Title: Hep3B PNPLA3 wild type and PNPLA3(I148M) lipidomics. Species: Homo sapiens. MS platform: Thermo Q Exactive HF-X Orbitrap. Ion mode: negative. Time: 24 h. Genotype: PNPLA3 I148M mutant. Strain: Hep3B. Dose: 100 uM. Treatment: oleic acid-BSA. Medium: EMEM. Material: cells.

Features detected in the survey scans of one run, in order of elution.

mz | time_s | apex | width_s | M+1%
1520.1252 | 637 | 1.8e5 | 8 | -
688.4951 | 637 | 1.4e5 | 9 | -
1587.1065 | 637 | 1.1e5 | 9 | 95
1580.0864 | 637 | 1.1e5 | 6 | -
534.4884 | 638 | 3.5e5 | 8 | 51
772.5139 | 638 | 2.7e5 | 8 | -
765.5612 | 638 | 8.9e4 | 8 | -
820.5710 | 639 | 1.2e5 | 18 | -
570.4651 | 639 | 9.6e4 | 8 | -
929.5333 | 639 | 9.5e4 | 4 | -
1025.2527 | 639 | 9.2e4 | 3 | -
666.5323 | 639 | 8.7e4 | 4 | -
293.1758 | 639 | 3.5e5 | 47 | -
527.3376 | 639 | 9.0e4 | 4 | -
485.0000 | 639 | 5.5e4 | 7 | -
1554.1276 | 640 | 1.7e5 | 10 | 46
481.3322 | 641 | 2.4e5 | 18 | -
597.4851 | 641 | 1.7e5 | 7 | -
210.8835 | 641 | 1.1e5 | 15 | -
236.1050 | 641 | 7.5e4 | 8 | -
815.6498 | 642 | 3.1e5 | 11 | 64
473.2824 | 642 | 3.0e5 | 15 | 40
918.5478 | 642 | 2.7e5 | 8 | 60
831.6472 | 642 | 1.4e5 | 12 | 56
761.6043 | 642 | 1.1e5 | 4 | -
721.5866 | 643 | 1.6e5 | 8 | -
297.1622 | 643 | 1.4e5 | 12 | -
977.7659 | 643 | 1.3e5 | 4 | -
771.5189 | 643 | 9.5e4 | 3 | -
511.4730 | 643 | 8.5e4 | 7 | -
518.3515 | 643 | 5.8e4 | 5 | -
701.5840 | 644 | 2.4e5 | 9 | -
264.9342 | 644 | 2.3e5 | 10 | -
455.4105 | 644 | 2.2e5 | 12 | -
686.4782 | 644 | 1.6e5 | 8 | -
242.9433 | 644 | 1.6e5 | 11 | -
873.5510 | 644 | 1.2e5 | 6 | -
267.0099 | 644 | 1.1e5 | 8 | -
715.6133 | 644 | 6.6e4 | 10 | -
204.0407 | 644 | 6.1e4 | 4 | -
